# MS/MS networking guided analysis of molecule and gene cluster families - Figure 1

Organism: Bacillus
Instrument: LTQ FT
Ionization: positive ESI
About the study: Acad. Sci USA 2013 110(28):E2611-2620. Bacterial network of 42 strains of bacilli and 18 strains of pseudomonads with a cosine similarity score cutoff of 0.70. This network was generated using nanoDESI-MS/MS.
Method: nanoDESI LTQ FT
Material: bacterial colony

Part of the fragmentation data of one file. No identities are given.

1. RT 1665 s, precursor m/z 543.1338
285.989 <42> 380.255 <26> 381.298 <27> 395.245 <20> 396.216 <23>
397.180 <17> 411.214 <26> 413.088 <16> 414.117 <28> 415.045 <36>
422.242 <23> 423.385 <19> 425.227 <11> 427.281 <14> 428.284 <12>
429.266 <14> 443.194 <11> 453.298 <14> 469.093 <24> 471.315 <18>
481.232 <11> 482.202 <23> 483.248 <20> 496.212 <14> 497.385 <23>
498.278 <24> 499.308 <28> 507.307 <12> 511.770 <25> 523.464 <19>
524.288 <100> 525.225 <90> 526.193 <37> 527.343 <22> 533.094 <58>
534.012 <18>

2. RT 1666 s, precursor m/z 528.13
185.120 <3> 203.158 <3> 305.271 <8> 347.188 <68> 348.287 <7>
365.196 <100> 366.149 <12> 407.183 <10> 408.170 <7> 437.117 <6>
438.157 <3> 452.959 <3> 456.225 <2> 467.218 <70> 468.208 <14>
479.244 <3> 483.207 <3> 509.273 <58> 510.300 <17> 511.249 <4>
517.710 <2>

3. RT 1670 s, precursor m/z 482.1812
308.266 <12> 319.141 <22> 320.178 <13> 321.107 <14> 335.236 <11>
350.194 <24> 351.182 <14> 353.367 <13> 354.361 <15> 361.248 <22>
362.212 <11> 365.241 <16> 366.263 <14> 368.121 <15> 369.245 <11>
391.018 <13> 392.108 <16> 393.266 <13> 397.767 <14> 408.342 <19>
421.177 <17> 422.342 <20> 423.217 <16> 437.366 <20> 438.260 <23>
445.283 <13> 446.245 <12> 447.274 <14> 451.264 <12> 463.193 <83>
464.220 <100> 465.192 <38> 471.768 <12> 472.525 <44> 473.379 <23>
474.067 <11>

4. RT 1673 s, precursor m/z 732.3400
389.208 <13> 509.171 <13> 565.971 <13> 569.120 <20> 570.279 <13>
584.460 <18> 585.309 <28> 600.305 <18> 602.327 <17> 603.232 <15>
613.368 <14> 614.371 <18> 615.352 <14> 616.401 <12> 617.381 <14>
618.376 <13> 623.129 <15> 657.349 <18> 669.368 <12> 670.580 <54>
671.609 <17> 678.705 <27> 687.303 <41> 688.371 <48> 696.447 <12>
700.126 <12> 701.233 <22> 702.538 <13> 709.722 <15> 712.775 <21>
713.452 <77> 714.408 <100> 715.377 <55> 716.430 <13> 722.299 <44>
723.178 <36>

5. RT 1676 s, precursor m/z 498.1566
246.097 <13> 335.163 <17> 336.247 <16> 350.157 <23> 351.248 <32>
352.191 <15> 365.129 <19> 366.185 <26> 367.265 <16> 368.287 <14>
369.380 <23> 371.125 <14> 377.123 <20> 378.173 <22> 382.252 <20>
383.392 <14> 385.374 <15> 386.364 <13> 394.984 <13> 407.209 <19>
408.193 <29> 414.205 <21> 423.182 <15> 429.182 <15> 437.194 <28>
439.111 <14> 451.125 <20> 452.255 <23> 453.233 <18> 454.357 <22>
467.267 <14> 479.234 <94> 480.213 <100> 481.130 <45> 487.825 <17>
489.576 <28>

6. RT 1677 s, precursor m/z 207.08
118.090 <15> 123.008 <100> 135.110 <19> 136.167 <2> 147.085 <8>
149.154 <3> 150.035 <4> 155.056 <3> 168.923 <3> 178.159 <6>
186.780 <4> 188.125 <37> 189.090 <20> 190.102 <22> 191.035 <8>
193.133 <4> 198.224 <11>

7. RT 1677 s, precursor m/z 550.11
207.064 <36> 208.019 <100> 371.137 <3> 404.134 <3> 418.669 <2>
419.516 <2> 421.413 <2> 429.477 <3> 430.165 <17> 433.313 <3>
436.359 <2> 460.212 <3> 490.020 <6> 491.270 <2> 503.033 <4>
504.111 <3> 505.185 <5> 527.210 <2> 531.221 <6> 532.270 <10>
533.234 <6> 540.091 <4> 541.612 <4>

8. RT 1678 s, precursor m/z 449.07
162.999 <5> 222.969 <64> 241.156 <4> 242.080 <4> 246.199 <3>
250.076 <10> 262.035 <3> 264.044 <5> 283.027 <3> 301.203 <3>
302.152 <5> 317.179 <5> 318.181 <4> 329.158 <5> 331.270 <4>
342.964 <4> 358.172 <4> 359.162 <4> 360.248 <4> 365.309 <7>
381.127 <44> 389.127 <4> 403.030 <100> 404.313 <4> 417.993 <8>
420.377 <3> 430.092 <15> 431.251 <16> 432.294 <11> 434.225 <9>
435.361 <6> 436.931 <12> 438.656 <41> 439.506 <8> 441.267 <53>
442.676 <11>

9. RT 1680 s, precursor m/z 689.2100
347.161 <18> 365.168 <19> 467.155 <11> 468.196 <3> 486.997 <2>
509.131 <39> 510.316 <5> 527.238 <100> 528.408 <13> 541.260 <3>
543.107 <3> 557.201 <2> 562.283 <2> 569.277 <10> 599.215 <4>
614.372 <2> 615.568 <3> 628.580 <6> 629.285 <71> 630.360 <11>
644.308 <4> 645.161 <3> 658.108 <3> 659.516 <2> 669.385 <5>
670.302 <12> 671.228 <30> 672.194 <11> 678.817 <10> 679.466 <10>

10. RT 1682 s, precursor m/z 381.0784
140.122 <21> 193.212 <10> 202.090 <50> 203.098 <27> 204.149 <10>
210.166 <12> 212.858 <16> 230.129 <20> 235.196 <15> 239.223 <29>
246.181 <16> 250.225 <74> 252.238 <10> 263.886 <16> 265.295 <23>
266.321 <12> 284.125 <9> 292.224 <49> 294.238 <47> 295.284 <10>
322.258 <20> 323.808 <8> 325.044 <10> 329.272 <9> 334.087 <8>
336.061 <23> 337.323 <9> 338.191 <14> 339.344 <8> 340.325 <9>
364.135 <100> 365.237 <58> 366.210 <61> 373.434 <24> 376.430 <9>
377.063 <9>

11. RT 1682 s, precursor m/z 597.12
434.200 <11> 436.270 <13> 450.280 <14> 465.329 <10> 466.200 <11>
467.133 <19> 468.242 <21> 469.371 <54> 477.323 <15> 479.316 <18>
481.461 <13> 482.254 <11> 483.292 <14> 484.536 <14> 508.298 <17>
515.551 <16> 522.328 <14> 526.486 <12> 534.506 <11> 538.206 <26>
550.096 <12> 551.173 <13> 552.273 <22> 553.370 <23> 560.111 <13>
561.076 <16> 562.098 <14> 566.124 <14> 574.061 <22> 578.251 <86>
579.272 <100> 580.255 <36> 581.229 <14> 584.271 <12> 586.901 <30>
587.824 <21>

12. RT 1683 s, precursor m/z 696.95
488.673 <15> 510.343 <11> 511.331 <17> 521.295 <17> 527.236 <21>
549.307 <18> 550.187 <24> 564.276 <14> 566.356 <15> 567.392 <26>
580.371 <15> 581.224 <17> 582.394 <20> 583.421 <17> 595.473 <13>
596.340 <15> 606.770 <13> 622.202 <29> 624.420 <13> 633.211 <15>
634.947 <18> 636.114 <11> 637.022 <16> 651.323 <43> 652.383 <29>
653.313 <15> 660.606 <17> 662.482 <12> 665.464 <20> 667.190 <13>
668.416 <14> 677.329 <83> 678.324 <100> 679.318 <73> 680.364 <19>
686.879 <25>

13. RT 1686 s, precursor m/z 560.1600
216.998 <18> 260.229 <63> 300.204 <46> 375.226 <19> 376.043 <12>
385.391 <26> 394.149 <14> 397.263 <17> 412.235 <21> 413.202 <42>
414.098 <17> 427.409 <14> 428.474 <18> 430.260 <12> 431.182 <22>
431.914 <16> 439.110 <26> 443.366 <14> 444.393 <13> 446.236 <12>
488.354 <13> 489.166 <12> 499.337 <27> 500.426 <19> 501.795 <16>
514.010 <12> 515.174 <26> 516.169 <17> 523.162 <17> 524.338 <17>
540.668 <22> 541.396 <100> 542.391 <48> 543.213 <39> 550.194 <30>
551.104 <26>

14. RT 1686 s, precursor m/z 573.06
230.029 <80> 392.240 <9> 403.064 <12> 404.062 <12> 410.133 <19>
415.139 <9> 425.203 <15> 426.386 <13> 433.460 <9> 440.365 <8>
441.301 <14> 444.295 <15> 451.554 <9> 452.162 <46> 456.754 <10>
472.150 <10> 473.981 <9> 482.165 <12> 487.057 <11> 497.575 <12>
501.344 <8> 511.297 <10> 512.086 <60> 513.105 <12> 514.321 <8>
515.413 <9> 528.198 <33> 529.192 <18> 537.378 <12> 542.242 <10>
549.992 <11> 554.312 <78> 555.214 <100> 556.154 <27> 562.810 <15>
563.427 <19>

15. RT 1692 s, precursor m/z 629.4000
246.097 <4> 421.200 <4> 437.005 <8> 439.110 <5> 467.220 <5>
481.257 <6> 482.180 <4> 491.402 <4> 497.345 <4> 500.282 <6>
509.294 <5> 513.428 <7> 542.268 <11> 556.366 <5> 559.917 <13>
566.492 <11> 567.474 <5> 568.203 <5> 569.246 <6> 570.365 <9>
573.281 <8> 577.341 <4> 579.051 <18> 584.273 <9> 585.475 <17>
598.245 <7> 607.394 <7> 608.437 <7> 610.358 <38> 611.256 <28>
612.263 <15> 613.247 <13> 616.403 <79> 618.667 <21> 619.496 <7>
622.142 <100>

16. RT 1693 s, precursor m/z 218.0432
112.135 <5> 113.063 <12> 115.119 <17> 119.140 <2> 127.087 <7>
130.126 <8> 139.083 <4> 144.174 <5> 146.060 <10> 150.109 <4>
154.164 <3> 155.184 <5> 158.196 <18> 171.136 <12> 172.210 <6>
173.137 <16> 175.218 <28> 183.145 <3> 188.205 <4> 189.099 <3>
199.187 <55> 200.204 <100> 201.130 <21> 203.183 <2> 208.772 <4>

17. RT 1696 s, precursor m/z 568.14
225.930 <13> 397.055 <10> 398.157 <15> 399.143 <26> 400.084 <16>
407.218 <11> 415.353 <16> 420.144 <16> 421.216 <14> 436.359 <17>
438.112 <12> 439.075 <14> 440.342 <12> 447.229 <11> 448.276 <12>
452.319 <17> 453.553 <15> 454.450 <28> 456.106 <10> 465.951 <15>
471.449 <10> 478.295 <14> 484.126 <16> 508.127 <13> 509.176 <18>
523.199 <46> 524.185 <18> 525.299 <12> 532.321 <18> 533.788 <10>
537.259 <18> 549.291 <91> 550.198 <100> 551.144 <76> 551.919 <11>
558.148 <59>

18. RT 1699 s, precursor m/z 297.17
104.145 <19> 144.181 <7> 156.147 <52> 161.070 <20> 164.136 <23>
166.152 <8> 168.136 <74> 206.214 <13> 207.106 <13> 208.017 <68>
209.047 <38> 210.141 <7> 223.087 <15> 225.163 <28> 226.052 <21>
227.152 <6> 229.042 <9> 230.009 <17> 235.159 <10> 237.114 <24>
241.250 <11> 250.177 <11> 251.234 <21> 252.287 <26> 253.240 <15>
254.261 <8> 261.128 <17> 262.151 <7> 266.309 <10> 267.085 <9>
278.090 <70> 279.112 <100> 280.151 <44> 281.147 <10> 288.283 <12>
290.013 <6>

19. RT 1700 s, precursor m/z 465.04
241.818 <12> 266.164 <86> 284.069 <13> 302.264 <18> 305.198 <11>
316.257 <11> 333.212 <12> 335.223 <15> 336.355 <13> 343.876 <12>
349.326 <14> 357.933 <11> 374.451 <18> 376.260 <13> 380.355 <10>
384.018 <12> 392.064 <16> 404.030 <17> 405.113 <19> 407.319 <14>
408.268 <13> 420.300 <23> 421.393 <13> 422.333 <17> 428.158 <14>
431.522 <12> 433.013 <12> 434.260 <15> 443.159 <10> 446.140 <100>
447.141 <42> 448.125 <66> 449.384 <22> 454.902 <47> 455.813 <35>
457.945 <22>

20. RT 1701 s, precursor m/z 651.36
440.428 <9> 459.733 <12> 486.202 <8> 488.292 <11> 489.357 <15>
502.206 <10> 503.234 <18> 504.227 <16> 505.301 <10> 521.334 <12>
522.388 <14> 530.219 <13> 533.268 <9> 535.341 <11> 537.300 <18>
550.311 <9> 563.401 <8> 566.034 <9> 567.936 <15> 576.992 <9>
578.259 <14> 590.325 <12> 591.168 <10> 592.214 <11> 605.268 <13>
606.455 <35> 607.211 <21> 608.088 <19> 615.213 <9> 620.232 <17>
630.028 <11> 632.281 <100> 633.335 <70> 634.220 <37> 635.200 <22>
641.193 <16>

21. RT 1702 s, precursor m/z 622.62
415.014 <26> 416.094 <7> 417.223 <10> 431.053 <21> 436.463 <10>
437.155 <14> 438.169 <8> 453.079 <11> 459.427 <8> 473.912 <9>
475.056 <8> 490.141 <12> 492.507 <10> 493.350 <10> 502.357 <12>
506.253 <11> 508.421 <14> 509.322 <8> 525.274 <7> 532.335 <12>
533.212 <12> 557.334 <8> 560.147 <8> 561.238 <8> 562.214 <8>
577.008 <21> 578.176 <20> 579.298 <13> 585.578 <8> 586.257 <9>
591.388 <16> 603.231 <49> 604.123 <100> 605.153 <44> 606.202 <18>
612.482 <9>

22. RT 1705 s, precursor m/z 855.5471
327.184 <7> 355.326 <4> 384.262 <3> 395.442 <2> 401.467 <2>
438.310 <4> 440.377 <2> 455.327 <2> 494.363 <2> 506.273 <4>
512.359 <4> 523.382 <3> 529.485 <2> 534.359 <4> 550.690 <2>
551.376 <11> 568.393 <11> 608.383 <2> 619.391 <3> 625.457 <4>
636.536 <2> 642.554 <3> 664.393 <4> 681.439 <4> 741.428 <3>
809.441 <2> 811.362 <4> 820.557 <5> 821.545 <5> 836.379 <4>
837.484 <16> 838.545 <100> 839.608 <11>

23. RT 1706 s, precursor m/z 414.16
207.140 <10> 208.146 <3> 212.170 <4> 213.182 <4> 216.113 <10>
223.088 <11> 224.172 <6> 226.128 <3> 230.095 <6> 234.132 <14>
245.170 <3> 246.009 <18> 252.119 <7> 286.191 <6> 293.125 <4>
301.255 <10> 324.218 <5> 325.158 <3> 330.033 <3> 342.135 <3>
352.219 <3> 353.078 <8> 354.060 <3> 360.261 <3> 368.115 <3>
369.177 <8> 370.228 <5> 377.372 <3> 378.243 <8> 395.411 <24>
396.186 <100> 397.066 <14> 397.979 <45> 404.154 <4> 405.093 <6>
405.780 <3>

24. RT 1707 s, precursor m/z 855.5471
310.220 <3> 327.206 <9> 355.343 <5> 438.308 <4> 439.258 <3>
455.303 <5> 506.533 <4> 512.350 <5> 523.347 <3> 534.264 <4>
551.443 <14> 552.371 <7> 568.412 <10> 569.410 <9> 609.349 <3>
626.558 <3> 642.576 <3> 664.433 <7> 665.418 <4> 681.580 <5>
682.527 <4> 741.459 <4> 742.587 <5> 796.700 <3> 811.755 <3>
812.516 <5> 813.542 <7> 814.599 <4> 820.574 <6> 821.566 <9>
822.475 <5> 837.996 <22> 838.639 <89> 839.584 <100> 840.582 <31>
847.710 <4>

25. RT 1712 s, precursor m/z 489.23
214.077 <9> 303.164 <9> 326.296 <19> 327.241 <8> 341.011 <14>
342.201 <12> 357.045 <31> 360.153 <17> 368.247 <14> 371.134 <13>
373.334 <16> 385.224 <10> 386.235 <9> 398.160 <17> 399.071 <20>
400.015 <21> 407.265 <10> 414.130 <28> 415.076 <20> 416.154 <9>
417.145 <11> 428.174 <13> 429.234 <16> 431.096 <10> 442.011 <14>
444.189 <21> 445.186 <16> 453.275 <14> 458.164 <10> 459.257 <8>
466.378 <10> 470.294 <100> 471.285 <67> 472.164 <30> 479.176 <18>
479.938 <16>

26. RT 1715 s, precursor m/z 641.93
434.288 <18> 456.213 <12> 468.857 <18> 472.239 <30> 476.237 <15>
480.146 <11> 494.287 <19> 495.182 <13> 508.497 <11> 509.351 <11>
510.262 <20> 511.274 <19> 512.345 <18> 513.314 <19> 521.312 <11>
524.790 <17> 525.744 <17> 526.498 <12> 527.296 <21> 528.315 <17>
552.277 <12> 553.355 <14> 567.155 <13> 581.127 <13> 582.038 <11>
596.219 <16> 597.378 <31> 611.265 <18> 618.957 <14> 619.800 <14>
622.409 <36> 623.357 <100> 624.294 <71> 625.260 <19> 629.267 <12>
632.147 <31>

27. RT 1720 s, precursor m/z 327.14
140.132 <7> 156.159 <22> 157.112 <11> 158.169 <9> 164.203 <5>
195.175 <6> 200.109 <4> 211.256 <16> 213.105 <5> 226.122 <43>
230.168 <3> 235.993 <11> 237.123 <10> 238.056 <10> 239.060 <4>
242.158 <5> 254.119 <4> 255.189 <6> 256.099 <4> 257.215 <6>
267.251 <7> 277.823 <3> 280.130 <21> 281.122 <10> 282.105 <35>
283.124 <20> 284.130 <6> 290.258 <6> 296.257 <4> 297.356 <4>
298.358 <4> 308.135 <100> 309.141 <33> 310.109 <9> 317.059 <9>
317.706 <8>

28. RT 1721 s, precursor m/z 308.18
156.089 <6> 175.134 <26> 185.191 <17> 188.188 <13> 190.186 <7>
192.121 <13> 195.139 <5> 205.231 <6> 208.075 <6> 217.117 <41>
218.123 <14> 219.068 <25> 221.227 <8> 223.013 <10> 233.264 <7>
234.193 <30> 235.056 <12> 236.159 <6> 237.177 <6> 239.180 <23>
247.129 <13> 248.140 <8> 254.290 <9> 261.149 <14> 262.230 <8>
263.150 <16> 264.138 <9> 265.293 <33> 271.158 <8> 272.174 <66>
277.047 <23> 278.164 <6> 285.303 <5> 289.135 <66> 290.226 <100>
291.175 <44>

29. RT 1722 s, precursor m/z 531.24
349.167 <11> 350.185 <11> 366.209 <16> 368.226 <18> 369.215 <20>
375.071 <11> 384.246 <21> 399.318 <15> 400.301 <11> 401.263 <11>
402.273 <14> 403.194 <12> 410.119 <40> 411.307 <19> 413.260 <21>
414.204 <13> 415.106 <12> 416.429 <17> 442.307 <17> 456.267 <13>
457.185 <12> 466.202 <11> 468.435 <13> 470.163 <33> 471.225 <12>
486.273 <19> 487.194 <27> 494.361 <11> 495.276 <15> 496.227 <12>
501.316 <12> 512.222 <63> 513.264 <100> 514.328 <37> 521.149 <29>
521.941 <23>

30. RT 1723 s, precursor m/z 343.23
118.151 <41> 156.100 <74> 158.114 <13> 162.099 <44> 163.069 <7>
180.069 <56> 196.951 <45> 207.206 <10> 213.151 <11> 226.178 <7>
228.118 <9> 229.274 <11> 230.194 <9> 252.159 <13> 253.203 <16>
254.112 <15> 255.163 <11> 269.141 <8> 269.912 <7> 276.125 <8>
283.182 <15> 284.221 <23> 296.237 <9> 297.074 <18> 298.022 <25>
299.036 <17> 306.079 <12> 307.194 <16> 308.251 <7> 319.906 <7>
320.799 <10> 324.213 <100> 325.208 <64> 326.306 <46> 327.268 <11>
335.357 <10>

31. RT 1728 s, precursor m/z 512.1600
305.230 <11> 349.035 <17> 350.309 <9> 364.102 <14> 365.111 <44>
374.097 <26> 379.463 <12> 380.412 <11> 381.348 <12> 382.324 <9>
383.316 <22> 391.279 <60> 392.289 <99> 394.295 <12> 396.349 <17>
397.142 <10> 398.251 <19> 399.228 <14> 421.159 <25> 422.284 <25>
427.126 <12> 437.188 <18> 439.072 <14> 440.319 <31> 451.131 <56>
452.081 <63> 453.105 <10> 465.102 <10> 467.273 <44> 468.243 <13>
481.247 <14> 493.273 <100> 494.247 <93> 495.289 <24> 501.781 <21>
503.585 <18>

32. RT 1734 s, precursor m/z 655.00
446.868 <21> 468.968 <18> 489.109 <13> 492.106 <10> 497.307 <11>
507.247 <15> 508.092 <12> 522.287 <17> 523.328 <9> 524.340 <11>
525.340 <19> 526.409 <13> 528.252 <10> 534.111 <10> 539.271 <21>
540.258 <19> 541.218 <19> 554.507 <22> 564.237 <14> 566.347 <14>
581.130 <14> 582.127 <10> 591.741 <11> 593.969 <14> 610.002 <29>
611.085 <15> 619.463 <15> 623.699 <14> 624.517 <14> 625.434 <10>
631.760 <10> 635.431 <39> 636.370 <100> 637.361 <59> 638.399 <25>
644.670 <13>

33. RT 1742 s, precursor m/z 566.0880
223.094 <29> 224.158 <38> 344.122 <18> 398.121 <16> 403.250 <21>
419.117 <23> 420.010 <16> 434.307 <20> 435.221 <17> 436.179 <17>
437.154 <16> 438.031 <19> 445.225 <23> 446.231 <69> 449.132 <18>
452.349 <18> 475.301 <18> 491.425 <20> 493.146 <18> 494.354 <30>
504.330 <15> 505.272 <15> 506.248 <26> 507.253 <17> 521.225 <84>
522.136 <23> 523.169 <28> 529.388 <21> 535.422 <33> 536.273 <16>
540.032 <19> 547.189 <100> 548.217 <82> 549.045 <52> 556.052 <39>
556.922 <31>

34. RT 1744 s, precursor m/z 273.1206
140.065 <3> 156.104 <99> 157.139 <100> 158.173 <95> 185.090 <3>
186.042 <50> 187.122 <10> 204.111 <2> 207.059 <3> 215.246 <2>
228.193 <16> 229.185 <11> 231.273 <2> 256.079 <14> 257.082 <9>
258.223 <5> 259.273 <3>

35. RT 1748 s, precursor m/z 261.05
140.128 <2> 170.211 <3> 172.105 <5> 173.110 <14> 185.194 <2>
188.053 <3> 189.127 <6> 192.166 <3> 201.177 <5> 214.191 <4>
215.108 <7> 216.144 <3> 217.250 <5> 224.212 <5> 242.105 <100>
243.113 <46> 244.220 <12>

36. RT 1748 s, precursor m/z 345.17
118.052 <46> 156.093 <20> 157.121 <9> 182.079 <10> 191.076 <9>
192.227 <17> 197.008 <48> 208.177 <9> 213.125 <17> 214.167 <20>
224.091 <11> 228.210 <49> 229.209 <15> 230.167 <15> 245.257 <12>
246.212 <30> 254.021 <28> 255.080 <32> 256.102 <32> 257.130 <45>
260.859 <10> 261.974 <14> 264.076 <29> 276.067 <10> 284.280 <15>
285.273 <22> 298.082 <9> 299.089 <18> 300.121 <16> 301.202 <17>
326.113 <63> 327.195 <100> 328.201 <64> 335.214 <15> 336.063 <65>
336.993 <27>

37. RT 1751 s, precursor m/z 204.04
84.046 <2> 86.076 <2> 88.111 <3> 112.119 <10> 129.109 <100>
130.101 <9> 133.112 <3> 136.131 <12> 140.161 <3> 142.143 <3>
143.180 <9> 148.082 <9> 172.213 <2> 185.225 <19> 186.219 <28>
187.218 <13> 192.004 <3> 194.783 <13>

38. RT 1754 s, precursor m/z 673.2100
488.253 <43> 509.582 <14> 510.367 <24> 511.345 <14> 525.161 <22>
526.240 <33> 540.534 <14> 541.357 <21> 542.311 <13> 543.402 <22>
544.324 <15> 552.370 <13> 555.185 <15> 557.326 <15> 558.514 <19>
559.449 <18> 582.233 <26> 598.282 <13> 599.161 <21> 605.899 <13>
610.152 <28> 611.305 <12> 612.154 <25> 612.947 <13> 614.120 <17>
627.302 <16> 628.260 <28> 629.343 <26> 636.284 <11> 638.319 <11>
642.328 <22> 654.273 <100> 655.320 <94> 656.238 <42> 663.239 <47>
664.212 <16>

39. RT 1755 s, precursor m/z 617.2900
425.943 <11> 430.465 <9> 431.132 <20> 432.170 <14> 452.270 <8>
460.276 <7> 466.149 <8> 469.231 <15> 470.213 <22> 486.964 <7>
488.513 <11> 499.399 <11> 501.342 <11> 502.200 <13> 503.433 <15>
504.759 <8> 529.598 <8> 544.101 <8> 545.354 <9> 551.959 <12>
556.368 <10> 557.149 <9> 559.383 <8> 571.293 <10> 572.428 <24>
573.335 <14> 574.219 <14> 580.484 <10> 586.322 <13> 594.399 <9>
598.232 <100> 599.212 <58> 600.106 <38> 601.372 <7> 607.212 <28>
608.030 <19>

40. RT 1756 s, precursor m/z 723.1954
381.181 <11> 382.132 <44> 496.429 <11> 559.172 <12> 563.224 <12>
577.280 <18> 578.254 <21> 579.373 <13> 593.263 <21> 595.591 <15>
596.377 <24> 604.154 <12> 607.252 <15> 608.168 <13> 609.383 <23>
610.451 <16> 611.480 <11> 634.436 <11> 635.386 <11> 651.195 <26>
659.416 <11> 663.380 <11> 664.354 <13> 674.977 <11> 679.445 <19>
680.474 <33> 681.391 <29> 689.155 <17> 692.957 <17> 694.371 <14>
702.626 <11> 706.320 <85> 707.340 <100> 708.381 <39> 715.217 <21>
716.193 <15>
